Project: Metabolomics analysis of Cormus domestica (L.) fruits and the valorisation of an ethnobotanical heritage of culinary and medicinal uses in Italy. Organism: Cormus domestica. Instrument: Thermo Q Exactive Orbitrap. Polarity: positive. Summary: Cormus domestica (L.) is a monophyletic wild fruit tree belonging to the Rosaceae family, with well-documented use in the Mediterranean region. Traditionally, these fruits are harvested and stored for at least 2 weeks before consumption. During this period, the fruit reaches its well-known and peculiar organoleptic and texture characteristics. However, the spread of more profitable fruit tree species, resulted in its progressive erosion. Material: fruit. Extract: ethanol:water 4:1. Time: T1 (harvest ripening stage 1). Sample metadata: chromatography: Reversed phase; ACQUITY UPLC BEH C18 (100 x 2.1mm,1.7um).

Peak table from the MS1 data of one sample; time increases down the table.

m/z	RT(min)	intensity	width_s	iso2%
610.7180	0.44	2.2e6	2	-
444.7936	0.44	2.2e6	2	-
210.8818	0.44	2.1e6	2	-
360.8322	0.44	1.6e6	2	-
612.7164	0.44	1.3e6	1	-
280.8183	0.44	9.7e5	2	-
626.6920	0.45	9.4e6	2	-
294.8430	0.45	7.3e6	2	-
442.7955	0.45	6.4e6	2	-
628.6903	0.45	5.4e6	2	-
546.7270	0.45	5.4e6	2	-
710.6535	0.45	4.2e6	2	-
712.6516	0.45	3.1e6	1	-
265.1115	0.45	3.1e6	2	-
218.0423	0.45	2.9e6	2	-
528.7551	0.45	2.7e6	2	-
796.6129	0.45	2.0e6	1	-
112.8955	0.45	1.9e6	2	-
378.8040	0.45	1.5e6	2	-
694.6795	0.45	1.3e6	1	-
106.9504	0.45	1.0e6	2	-
262.0684	0.45	3.4e6	2	-
183.9596	0.45	1.8e6	1	-
127.0384	0.46	3.4e6	1	-
105.1038	0.46	2.8e6	2	-
164.1279	0.46	2.2e6	2	-
309.0578	0.46	7.4e6	1	-
387.1468	0.46	6.5e6	1	-
171.0164	0.46	4.4e6	2	-
217.0108	0.46	3.8e6	1	-
122.0809	0.46	3.7e6	3	-
159.0052	0.46	3.0e6	1	-
185.0321	0.46	2.7e6	1	-
203.0316	0.46	2.7e6	2	-
397.0740	0.46	2.7e6	2	-
292.0911	0.46	2.0e6	2	-
189.0157	0.46	1.8e6	2	-
233.0782	0.46	9.4e5	3	-
183.0052	0.46	9.2e5	1	-
118.0859	0.47	7.5e6	1	-
455.1157	0.47	6.1e6	1	-
288.1287	0.47	5.6e6	1	-
175.1187	0.47	4.9e6	3	-
286.1129	0.47	3.0e6	2	-
316.1235	0.47	2.2e6	2	-
88.0391	0.47	1.9e6	4	-
235.0208	0.47	1.8e6	1	-
120.0653	0.47	8.4e6	2	-
270.1179	0.47	6.3e6	2	-
268.1025	0.47	5.4e6	4	-
272.1334	0.47	5.3e6	1	-
277.0315	0.47	1.8e6	2	-
149.0264	0.48	6.9e6	2	-
252.1073	0.48	6.1e6	3	-
265.0914	0.48	5.7e6	2	-
248.1125	0.48	5.7e6	2	-
309.1288	0.48	5.5e6	2	-
295.1133	0.48	5.2e6	3	-
365.1651	0.48	5.0e6	2	-
687.1735	0.48	3.6e6	2	-
102.0547	0.48	3.4e6	2	-
250.0917	0.48	2.8e6	3	-
100.0755	0.48	2.8e6	3	-
273.0965	0.48	2.4e6	2	-
296.0974	0.48	2.0e6	5	-
327.1283	0.48	1.9e6	2	-
132.0652	0.48	1.9e6	4	-
353.0837	0.48	1.7e6	2	-
177.0867	0.48	1.6e6	1	-
165.0682	0.48	1.6e6	4	-
84.0442	0.48	1.6e6	4	-
74.0234	0.48	1.5e6	3	-
432.1703	0.48	1.4e6	2	-
159.0760	0.48	1.1e6	2	-
304.1500	0.48	1.0e6	2	-
328.1055	0.48	9.1e6	2	-
487.1650	0.48	6.4e6	2	-
234.0968	0.48	6.1e6	3	-
291.1071	0.48	6.1e6	2	-
310.1129	0.48	5.3e6	2	-
286.0918	0.48	5.1e6	3	-
649.2175	0.48	4.9e6	2	-
151.0386	0.48	4.9e6	4	-
282.1180	0.48	4.2e6	2	-
187.0599	0.48	4.0e6	5	-
430.1549	0.48	3.9e6	2	-
451.1439	0.48	2.6e6	2	-
243.1184	0.48	2.5e6	2	-
427.1438	0.48	2.4e6	1	-
260.0527	0.48	2.2e6	1	-
293.0628	0.48	2.2e6	2	-
135.0438	0.48	2.2e6	4	-
223.0919	0.48	2.2e6	2	-
469.1546	0.48	2.0e6	1	-
127.0499	0.48	2.0e6	2	-
264.1075	0.48	1.7e6	2	-
414.1599	0.48	1.7e6	2	-
446.1863	0.48	1.6e6	2	-
292.1022	0.48	1.5e6	2	-
277.0907	0.48	1.4e6	5	-
235.0922	0.48	1.4e6	2	-
274.1870	0.48	9.3e5	1	-
241.0701	0.49	9.0e6	4	-
144.0652	0.49	7.9e6	4	-
211.0596	0.49	7.3e6	3	-
181.0492	0.49	6.5e6	4	-
134.0809	0.49	6.2e6	4	-
236.1124	0.49	6.0e6	2	-
295.1023	0.49	3.5e6	2	-
221.1128	0.49	2.9e6	2	-
261.0958	0.49	2.8e6	5	-
243.0859	0.49	2.1e6	3	-
440.1754	0.49	1.9e6	2	-
228.0497	0.49	1.7e6	3	-
323.1444	0.49	1.6e6	2	-
231.0860	0.49	1.5e6	3	-
370.1701	0.49	1.5e6	3	-
386.1650	0.49	1.3e6	3	-
490.1758	0.49	1.2e6	2	-
176.1027	0.49	1.2e6	2	-
321.1174	0.49	1.2e6	3	-
246.0604	0.49	7.4e6	2	-
458.1859	0.49	6.3e6	2	-
176.0914	0.49	4.9e6	3	-
169.0492	0.49	4.9e6	5	-
131.1176	0.49	4.1e6	2	-
161.0916	0.49	3.8e6	2	-
192.0862	0.49	3.6e6	5	-
171.0760	0.49	2.9e6	2	-
201.0754	0.49	1.9e6	5	-
114.0912	0.49	1.9e6	2	-
113.0706	0.49	1.9e6	1	-
308.1337	0.49	1.8e6	3	-
207.0649	0.49	1.8e6	4	-
126.0659	0.49	1.7e6	2	-
168.0652	0.49	1.6e6	5	-
460.2022	0.49	1.6e6	2	-
475.1763	0.49	1.6e6	2	-
276.1187	0.49	1.6e6	2	-
127.0426	0.49	1.5e6	4	-
249.1077	0.49	1.5e6	2	-
434.1647	0.49	1.5e6	1	-
306.1180	0.49	1.1e6	1	-
187.1074	0.50	7.9e6	2	-
222.0968	0.50	7.4e6	3	-
423.0891	0.50	7.3e6	3	-
332.1336	0.50	7.0e6	2	-
164.0915	0.50	6.6e6	2	-
194.1172	0.50	5.8e6	2	-
260.1126	0.50	5.6e6	2	-
202.1070	0.50	5.6e6	2	-
219.0972	0.50	5.3e6	2	-
337.0526	0.50	5.0e6	2	-
193.0492	0.50	4.6e6	4	-
246.1080	0.50	4.3e6	2	-
137.0587	0.50	4.0e6	2	-
144.1016	0.50	3.9e6	2	-
158.0810	0.50	3.6e6	4	-
114.0547	0.50	3.5e6	4	-
174.1121	0.50	3.3e6	2	-
277.1027	0.50	3.2e6	2	-
232.1287	0.50	3.1e6	2	-
288.2027	0.50	2.9e6	1	-
314.0914	0.50	2.8e6	2	-
259.1285	0.50	2.8e6	2	-
367.1705	0.50	2.7e6	1	-
412.1441	0.50	2.7e6	1	-
280.1024	0.50	2.6e6	2	-
220.0811	0.50	2.5e6	4	-
235.0808	0.50	2.5e6	5	-
235.0596	0.50	2.4e6	4	-
225.0753	0.50	2.4e6	4	-
195.0648	0.50	2.2e6	4	-
238.0376	0.50	2.2e6	3	-
339.1280	0.50	2.1e6	3	-
232.1175	0.50	2.0e6	2	-
203.1021	0.50	2.0e6	2	-
351.0682	0.50	1.9e6	2	-
178.1070	0.50	1.9e6	2	-
224.1125	0.50	1.9e6	4	-
337.1112	0.50	1.9e6	4	-
173.0446	0.50	1.7e6	11	-
263.0868	0.50	1.7e6	3	-
215.1386	0.50	1.7e6	2	-
145.0550	0.50	1.7e6	3	-
207.0859	0.50	1.6e6	9	-
167.0920	0.50	1.6e6	3	-
142.0860	0.50	1.6e6	9	-
384.1495	0.50	1.6e6	3	-
337.1599	0.50	1.5e6	3	-
201.0867	0.50	1.5e6	2	-
219.0860	0.50	1.4e6	5	-
132.1016	0.50	1.3e6	8	-
82.0366	0.50	1.1e6	4	-
343.1230	0.50	9.9e5	5	-
206.1020	0.50	8.1e6	3	-
102.1275	0.50	6.9e6	2	-
263.0759	0.50	6.7e6	2	-
218.1019	0.50	6.0e6	3	-
256.1286	0.50	5.0e6	2	-
261.0601	0.50	4.9e6	5	-
173.0919	0.50	4.2e6	2	-
148.0964	0.50	4.2e6	3	-
290.1231	0.50	4.0e6	2	-
246.1444	0.50	3.8e6	3	-
233.1128	0.50	3.7e6	2	-
281.0629	0.50	3.7e6	4	-
172.0964	0.50	3.6e6	3	-
220.1175	0.50	3.5e6	2	-
153.0754	0.50	3.4e6	4	-
153.0543	0.50	3.4e6	8	-
217.1180	0.50	3.1e6	2	-
162.1122	0.50	3.0e6	2	-
171.0648	0.50	2.6e6	6	-
260.1965	0.50	2.5e6	2	-
231.0971	0.50	2.5e6	2	-
190.1069	0.50	2.4e6	2	-
208.1176	0.50	2.3e6	2	-
264.0710	0.50	2.2e6	3	-
249.0714	0.50	2.2e6	2	-
194.1019	0.50	2.0e6	4	-
260.0841	0.50	2.0e6	4	-
245.1128	0.50	1.9e6	3	-
215.1022	0.50	1.8e6	3	-
225.0153	0.50	1.7e6	4	-
360.0854	0.50	1.6e6	2	-
234.1079	0.50	1.5e6	2	-
510.1504	0.50	1.4e6	4	-
230.1131	0.50	1.4e6	2	-
166.0861	0.50	1.4e6	3	-
265.1213	0.50	1.3e6	2	-
231.0261	0.50	1.2e6	2	-
358.1126	0.50	1.2e6	1	-
275.1234	0.50	1.2e6	2	-
208.0635	0.50	1.1e6	3	-
251.0757	0.50	1.0e6	4	-
107.0490	0.50	9.6e5	7	-
91.0388	0.51	7.9e6	5	-
82.0649	0.51	6.3e6	7	-
247.1284	0.51	5.9e6	2	-
175.1075	0.51	5.1e6	2	-
219.1335	0.51	4.2e6	2	-
178.1224	0.51	4.0e6	2	-
223.0808	0.51	3.2e6	5	-
178.0707	0.51	2.6e6	3	-
189.0755	0.51	2.4e6	4	-
192.1228	0.51	2.1e6	2	-
310.1491	0.51	2.0e6	2	-
195.0859	0.51	1.8e6	4	-
197.1016	0.51	1.8e6	3	-
126.0547	0.51	1.7e6	8	-
243.0495	0.51	1.6e6	6	-
290.1341	0.51	1.5e6	2	-
320.1446	0.51	1.5e6	1	-
203.0408	0.51	1.3e6	3	-
337.0750	0.51	1.2e6	7	-
671.1987	0.51	1.2e6	4	-
188.0914	0.51	8.3e6	8	-
101.0595	0.51	7.0e6	5	-
139.0499	0.51	6.5e6	3	-
131.0700	0.51	3.8e6	5	-
216.0864	0.51	3.6e6	3	-
135.0649	0.51	3.1e6	5	-
121.0394	0.51	2.7e6	3	-
70.0367	0.51	2.6e6	4	-
168.0878	0.51	2.6e6	2	-
173.0807	0.51	2.3e6	3	-
262.1282	0.51	2.2e6	3	-
75.0439	0.51	2.0e6	6	-
125.0595	0.51	1.7e6	9	-
89.0595	0.51	1.4e6	11	-
195.0051	0.51	1.2e6	2	-
243.0262	0.51	1.1e6	3	-
324.1284	0.51	1.0e6	3	-
181.0702	0.51	9.8e5	6	-
186.0758	0.52	5.6e6	3	-
189.1229	0.52	5.5e6	2	-
509.1471	0.52	5.5e6	3	-
71.0489	0.52	4.2e6	5	-
504.1917	0.52	3.9e6	4	-
274.0917	0.52	2.8e6	3	-
173.0554	0.52	2.3e6	3	-
105.0544	0.52	2.0e6	5	-
84.0806	0.52	1.3e6	3	-
237.0966	0.52	1.2e6	2	-
175.0598	0.52	8.6e6	7	-
73.0282	0.52	8.1e6	5	-
280.1387	0.52	8.0e6	3	-
200.1125	0.52	5.6e6	5	-
284.0985	0.52	4.8e6	3	-
228.1437	0.52	4.6e6	4	-
387.1468	0.52	4.3e6	3	-
162.0757	0.52	4.2e6	8	-
245.0764	0.52	3.5e6	2	-
123.0438	0.52	3.4e6	5	-
522.2021	0.52	3.4e6	3	-
309.0941	0.52	3.3e6	2	-
72.0806	0.52	2.6e6	3	-
305.0845	0.52	2.1e6	7	-
300.1649	0.52	1.9e6	2	-
202.0706	0.52	1.5e6	3	-
95.0490	0.52	1.4e6	6	-
201.0518	0.52	1.4e6	3	-
256.0921	0.52	1.4e6	2	-
529.1739	0.52	1.3e6	2	-
351.1760	0.52	1.3e6	2	-
200.0913	0.52	1.2e6	5	-
177.0542	0.52	1.2e6	4	-
362.1650	0.52	1.1e6	2	-
689.2094	0.52	1.0e6	2	-
139.0387	0.53	7.7e6	7	-
177.0755	0.53	6.9e6	7	-
385.1312	0.53	5.9e6	2	-
291.0834	0.53	3.6e6	2	-
131.0336	0.53	3.1e6	12	-
143.0700	0.53	2.1e6	5	-
292.0912	0.53	1.3e6	2	-
707.2207	0.53	1.3e6	2	-
414.0449	0.53	1.0e6	2	-
101.0231	0.53	8.2e6	7	-
527.1576	0.53	7.2e6	3	-
157.0493	0.53	6.9e6	7	-
121.0645	0.53	5.1e6	2	-
138.0911	0.53	2.2e6	2	-
191.0546	0.53	2.1e6	11	-
291.0688	0.53	1.7e6	3	-
244.0789	0.53	1.6e6	3	-
104.0421	0.53	1.6e6	9	-
275.0735	0.53	1.6e6	3	-
131.0101	0.53	1.5e6	3	-
197.1283	0.53	1.5e6	236	-
191.0912	0.53	1.3e6	4	-
177.0389	0.53	1.2e6	8	-
200.0553	0.53	1.2e6	4	-
349.1099	0.53	1.1e6	3	-
282.0781	0.53	1.0e6	2	-
233.0627	0.54	8.6e6	4	-
113.0595	0.54	6.9e6	7	-
321.0788	0.54	6.5e6	5	-
290.0756	0.54	4.5e6	2	-
141.0179	0.54	2.1e6	14	-
395.1154	0.54	1.8e6	3	-
155.0701	0.54	1.7e6	7	-
245.1282	0.54	1.4e6	49	-
200.0440	0.54	1.4e6	3	-
228.1073	0.54	1.0e6	3	-
481.1157	0.54	9.4e5	4	-
212.1124	0.54	2.7e6	7	-
395.0790	0.54	2.6e6	3	-
397.0948	0.54	1.3e6	2	-
119.0337	0.54	1.2e6	13	-
368.0032	0.55	1.9e6	5	-
149.0442	0.55	1.9e6	11	-
335.0944	0.55	1.4e6	6	-
388.1807	0.55	1.3e6	2	-
267.0544	0.55	1.3e6	3	-
296.0575	0.55	1.2e6	2	-
426.0084	0.55	1.0e6	3	-
196.0814	0.56	1.1e6	11	-
359.0082	0.56	1.0e6	5	-
369.0113	0.56	9.7e5	5	-
125.0231	0.56	6.1e6	15	-
201.0366	0.56	1.5e6	31	-
155.0337	0.57	1.8e6	12	-
117.0227	0.57	1.8e6	5	-
256.1386	0.57	1.6e6	3	-
330.1391	0.57	1.4e6	4	-
344.1544	0.57	1.3e6	2	-
172.9844	0.57	2.1e6	5	-
244.0337	0.57	1.4e6	4	-
192.0501	0.57	1.3e6	6	-
231.0471	0.57	9.7e5	8	-
187.0571	0.57	9.7e5	2	-
71.0126	0.58	2.1e6	7	-
211.1438	0.58	1.2e6	349	-
99.0074	0.58	9.7e5	5	-
217.0677	0.58	9.3e6	6	-
210.0969	0.58	8.7e6	5	-
312.9665	0.58	1.8e6	4	-
300.1286	0.58	1.2e6	4	-
344.9928	0.58	9.3e5	3	-
446.9879	0.58	9.3e5	3	-
332.9600	0.58	9.2e5	3	-
321.9614	0.59	5.1e6	3	-
152.0550	0.59	5.0e6	4	7
117.0180	0.59	1.1e6	6	-
189.0757	0.59	1.1e6	9	-
238.0917	0.59	4.1e6	5	-
135.0285	0.59	3.8e6	7	-
322.9697	0.59	2.7e6	4	-
306.9969	0.59	2.1e6	4	-
152.0471	0.59	1.8e6	17	-
177.0229	0.59	1.7e6	5	-
140.0704	0.59	1.1e6	9	-
130.0497	0.60	7.8e6	13	-
154.0020	0.60	4.8e6	3	-
238.1281	0.60	3.2e6	3	-
293.0081	0.60	3.0e6	4	-
221.0126	0.60	1.7e6	3	-
183.0047	0.60	1.7e6	4	-
